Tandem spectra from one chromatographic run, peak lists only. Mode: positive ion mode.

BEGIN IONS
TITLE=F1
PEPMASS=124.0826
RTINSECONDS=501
124.0823 100
83.0539 7
105.0648 6
106.0901 6
106.0700 5
END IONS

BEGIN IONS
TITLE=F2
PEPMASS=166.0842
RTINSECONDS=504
120.0762 100
124.0802 12
79.0461 11
121.0817 7
122.0568 7
131.0477 6
148.9582 6
103.0473 5
150.1009 5
END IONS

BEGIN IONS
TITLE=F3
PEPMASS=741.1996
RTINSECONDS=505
299.0653 100
239.0938 63
167.0514 56
149.0430 54
359.0310 46
225.0424 40
285.0122 36
300.0585 31
504.1202 23
415.0382 22
END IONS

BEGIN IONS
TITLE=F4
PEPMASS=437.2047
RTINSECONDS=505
203.1000 100
136.0732 49
207.1124 37
184.8895 19
156.0251 11
96.9160 10
235.1087 10
292.0888 9
393.2597 9
112.9952 8
END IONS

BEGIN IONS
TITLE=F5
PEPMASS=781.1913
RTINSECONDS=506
781.1940 100
356.0746 20
357.0686 17
779.5863 16
267.0286 15
448.1402 15
87.0368 15
448.6575 14
286.9879 14
299.0605 14
END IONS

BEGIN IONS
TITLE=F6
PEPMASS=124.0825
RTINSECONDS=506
124.0814 100
106.0681 20
107.0463 10
100.9422 6
85.0705 5
END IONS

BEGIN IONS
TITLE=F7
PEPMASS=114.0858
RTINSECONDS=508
114.0863 100
109.0044 13
96.0717 6
74.9299 6
97.0578 4
94.9929 3
END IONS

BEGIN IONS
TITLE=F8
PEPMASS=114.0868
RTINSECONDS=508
114.0864 100
98.9971 11
74.9262 8
108.0065 8
84.0711 8
89.9953 7
END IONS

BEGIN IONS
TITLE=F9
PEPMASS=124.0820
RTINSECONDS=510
124.0828 100
112.0358 5
83.0573 4
106.0677 4
116.9666 4
100.9301 3
END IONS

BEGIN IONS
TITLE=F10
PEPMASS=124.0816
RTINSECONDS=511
124.0808 100
106.0679 12
94.0559 5
116.9644 3
END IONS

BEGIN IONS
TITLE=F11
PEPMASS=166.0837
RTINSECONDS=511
120.0744 100
166.0821 19
121.0771 14
124.0802 13
139.1168 9
148.0889 7
108.0359 7
121.0964 5
END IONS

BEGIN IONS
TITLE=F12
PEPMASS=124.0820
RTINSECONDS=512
124.0822 100
83.0522 15
106.0727 10
107.0629 8
105.0630 5
116.9646 4
END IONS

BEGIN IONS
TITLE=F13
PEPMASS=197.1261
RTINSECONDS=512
197.1270 100
120.0763 34
98.0530 18
154.0700 10
129.0927 6
124.1182 6
100.0694 6
120.0532 5
80.9392 4
147.1062 4
END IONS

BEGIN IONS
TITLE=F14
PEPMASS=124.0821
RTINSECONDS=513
124.0805 100
106.0695 18
83.0522 7
105.0646 5
END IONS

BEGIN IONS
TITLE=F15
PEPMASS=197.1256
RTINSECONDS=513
197.1247 100
120.0724 15
155.0742 10
154.0687 10
107.0813 9
84.0383 8
109.0702 8
128.0573 7
147.1051 7
98.0500 7
END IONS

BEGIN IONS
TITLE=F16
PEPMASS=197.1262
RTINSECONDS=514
197.1244 100
147.1036 17
169.1319 15
142.1176 14
120.0738 13
154.0693 11
98.0512 10
93.0624 9
120.0573 9
100.0750 8
END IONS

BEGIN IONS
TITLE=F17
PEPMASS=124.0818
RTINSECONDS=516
124.0810 100
83.0542 10
105.0491 6
122.0850 3
106.0694 3
END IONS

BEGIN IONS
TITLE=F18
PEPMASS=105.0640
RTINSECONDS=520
105.0649 100
79.0494 14
103.0514 5
END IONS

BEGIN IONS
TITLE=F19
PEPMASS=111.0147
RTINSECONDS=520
97.0045 100
106.0092 68
87.9975 26
98.0059 13
107.0024 9
100.0095 9
102.9508 5
92.9418 5
END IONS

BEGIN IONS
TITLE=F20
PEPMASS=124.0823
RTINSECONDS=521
124.0817 100
106.0687 17
104.0511 4
82.9315 3
END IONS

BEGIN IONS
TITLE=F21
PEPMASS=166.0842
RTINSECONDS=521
120.0756 100
166.0815 31
121.0775 13
103.0506 13
80.9371 12
125.0826 8
125.0709 8
138.0426 7
124.0840 7
123.0433 6
END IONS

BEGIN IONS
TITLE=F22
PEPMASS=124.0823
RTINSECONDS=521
124.0811 100
84.0500 10
83.0760 6
97.0206 3
END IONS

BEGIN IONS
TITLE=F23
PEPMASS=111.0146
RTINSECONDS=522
97.0032 100
106.0084 39
97.9915 12
78.9928 10
106.9758 8
109.0110 8
102.9529 5
88.9963 5
END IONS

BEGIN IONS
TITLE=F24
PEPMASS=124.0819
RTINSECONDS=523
124.0823 100
80.0510 11
106.0504 4
END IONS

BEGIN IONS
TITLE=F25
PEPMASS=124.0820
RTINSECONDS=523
124.0830 100
106.0660 14
108.0279 9
105.0642 7
END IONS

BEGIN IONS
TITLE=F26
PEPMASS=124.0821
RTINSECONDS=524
124.0818 100
83.0528 16
82.0588 4
106.0572 3
END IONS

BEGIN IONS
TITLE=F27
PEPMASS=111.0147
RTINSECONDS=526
97.0035 100
106.0086 62
87.9981 52
100.0154 11
109.0105 9
88.9950 9
101.9312 9
98.0001 6
78.9905 5
98.9965 4
END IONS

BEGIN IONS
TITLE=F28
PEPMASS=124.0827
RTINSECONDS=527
124.0827 100
96.0435 10
95.0799 7
106.0682 5
END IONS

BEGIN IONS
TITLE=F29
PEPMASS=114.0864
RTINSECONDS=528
114.0863 100
79.0461 17
108.0044 10
96.0547 9
97.0599 8
92.9995 6
END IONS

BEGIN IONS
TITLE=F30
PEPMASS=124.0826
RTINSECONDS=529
124.0823 100
106.0647 4
107.0545 2
107.0749 2
83.0554 2
END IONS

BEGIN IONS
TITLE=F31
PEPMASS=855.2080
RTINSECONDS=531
855.2076 100
371.1032 31
372.1015 24
356.0734 20
355.0729 18
299.0646 12
300.0618 10
357.0706 10
373.0993 10
225.0408 9
END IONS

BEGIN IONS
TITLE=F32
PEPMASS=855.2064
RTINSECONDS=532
855.2039 100
371.0997 30
225.0441 16
355.0692 15
299.0589 14
356.0712 13
372.1021 11
223.0617 11
430.0878 10
300.0646 10
END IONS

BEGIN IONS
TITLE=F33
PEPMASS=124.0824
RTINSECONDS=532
124.0819 100
106.0672 13
105.0315 6
END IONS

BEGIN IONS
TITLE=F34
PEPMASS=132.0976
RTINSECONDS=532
86.0895 100
132.0986 25
98.0000 18
111.0123 12
101.0046 7
97.0019 7
109.0113 6
END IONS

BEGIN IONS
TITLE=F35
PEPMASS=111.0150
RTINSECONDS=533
97.0043 100
106.0082 76
87.9954 33
109.0142 27
88.9954 17
98.0020 15
102.9501 11
107.8864 8
END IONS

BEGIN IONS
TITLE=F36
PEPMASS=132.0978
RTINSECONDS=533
86.0901 100
97.0053 12
110.0134 10
109.0131 9
90.0521 6
121.0191 6
114.0329 5
87.0931 5
121.9604 4
103.0488 4
END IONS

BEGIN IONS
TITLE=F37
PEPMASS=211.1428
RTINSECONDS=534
211.1415 100
154.0692 14
136.1232 10
180.0941 10
98.0505 10
164.0630 10
139.0855 9
84.0338 9
99.0534 9
111.1111 7
END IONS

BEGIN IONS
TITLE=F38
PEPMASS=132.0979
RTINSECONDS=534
86.0903 100
111.0172 29
132.0977 25
117.9544 19
80.0119 17
120.0228 16
87.0468 12
107.0080 11
121.9590 11
128.9598 9
END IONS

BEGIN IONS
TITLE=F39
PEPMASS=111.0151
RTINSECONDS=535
97.0037 100
87.9961 52
88.9977 47
106.0122 35
107.0084 29
109.0149 25
100.0101 22
97.9982 13
END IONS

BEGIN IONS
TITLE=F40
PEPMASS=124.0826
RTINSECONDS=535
124.0820 100
83.0548 4
106.0699 2
END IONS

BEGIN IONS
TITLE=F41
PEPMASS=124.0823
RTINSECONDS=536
124.0818 100
83.0553 3
98.0507 3
END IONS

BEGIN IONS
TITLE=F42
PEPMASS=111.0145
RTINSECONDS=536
106.0105 100
97.0033 93
87.9981 44
98.0033 28
109.0122 20
107.0067 19
79.9894 14
88.9974 14
78.9945 13
111.0137 12
END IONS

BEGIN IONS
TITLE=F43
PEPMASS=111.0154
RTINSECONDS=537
97.0035 100
106.0096 52
87.9976 27
98.0039 11
88.9971 9
100.0023 8
95.0416 7
102.9541 6
106.9969 6
86.9990 5
END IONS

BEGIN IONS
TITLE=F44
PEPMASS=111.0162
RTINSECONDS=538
97.0049 100
106.0111 63
87.9986 30
98.0026 19
107.0058 16
109.0131 13
96.9789 11
88.9938 9
97.0292 4
END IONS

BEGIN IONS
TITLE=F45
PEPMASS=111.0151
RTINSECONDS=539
97.0042 100
106.0094 61
87.9988 33
88.9960 12
88.0577 11
98.0007 10
100.0099 8
104.9467 8
78.9930 6
END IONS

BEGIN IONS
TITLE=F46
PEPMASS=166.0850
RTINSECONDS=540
120.0774 100
166.0885 47
124.0830 14
117.9551 7
139.1135 7
149.0618 7
107.0398 6
125.0814 6
END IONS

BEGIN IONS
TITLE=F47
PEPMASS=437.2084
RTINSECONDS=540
203.1019 100
136.0723 37
207.1117 23
204.0987 20
420.9913 10
180.9170 10
156.1051 8
80.9424 8
302.1884 7
184.8851 7
END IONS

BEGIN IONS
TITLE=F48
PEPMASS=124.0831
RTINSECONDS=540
124.0827 100
106.0685 18
79.0478 7
END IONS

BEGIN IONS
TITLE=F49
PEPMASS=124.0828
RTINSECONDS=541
124.0828 100
106.0693 10
83.0581 4
95.0520 4
105.0652 4
112.0357 3
107.0444 3
END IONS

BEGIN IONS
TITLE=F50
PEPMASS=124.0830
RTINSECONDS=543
124.0829 100
106.0681 22
83.0586 7
116.9559 5
84.0259 4
END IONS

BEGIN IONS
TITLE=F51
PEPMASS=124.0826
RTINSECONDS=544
124.0824 100
106.0703 5
83.0504 4
82.0560 3
78.0253 3
END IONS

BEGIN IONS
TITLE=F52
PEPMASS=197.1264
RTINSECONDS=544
197.1268 100
120.0759 40
147.1047 15
98.0381 8
169.1339 8
121.0803 7
80.9419 7
154.0701 5
END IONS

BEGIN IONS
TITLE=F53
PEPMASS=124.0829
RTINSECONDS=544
124.0833 100
106.0667 12
119.0632 5
83.0526 3
107.0684 3
105.0650 2
97.0643 2
END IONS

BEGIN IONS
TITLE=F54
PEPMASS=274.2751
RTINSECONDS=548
274.2766 100
131.0493 7
230.1345 7
239.0933 7
125.1083 7
157.0927 7
177.1021 4
END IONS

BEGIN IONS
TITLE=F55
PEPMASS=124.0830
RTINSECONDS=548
124.0827 100
106.0693 22
83.0546 6
END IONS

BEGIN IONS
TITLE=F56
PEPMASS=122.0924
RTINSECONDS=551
105.0639 100
122.0922 16
83.0543 6
103.0486 5
106.0696 4
END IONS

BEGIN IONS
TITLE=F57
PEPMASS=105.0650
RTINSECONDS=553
105.0644 100
79.0460 16
103.0484 6
END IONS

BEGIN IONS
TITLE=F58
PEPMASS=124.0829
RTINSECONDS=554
124.0828 100
106.0698 6
END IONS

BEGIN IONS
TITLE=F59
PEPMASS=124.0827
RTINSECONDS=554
124.0827 100
97.0214 7
83.0530 6
106.0637 6
107.0550 2
END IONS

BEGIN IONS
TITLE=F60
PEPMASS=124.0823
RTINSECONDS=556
124.0826 100
106.0667 15
104.0471 5
END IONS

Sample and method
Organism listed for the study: Homo sapiens
Instrument: maXis
Study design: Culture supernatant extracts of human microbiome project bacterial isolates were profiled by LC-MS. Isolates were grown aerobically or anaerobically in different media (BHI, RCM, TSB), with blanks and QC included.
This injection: strain: Staphylococcus epidermidis NIHLM067; method: C18 reverse phase, positive ESI, maXis Impact HD; medium: tryptic soy broth; material: culture supernatant; setting: aerobic; extract: SPE, 100% methanol elution
Dataset: HMP cultures full set
MassIVE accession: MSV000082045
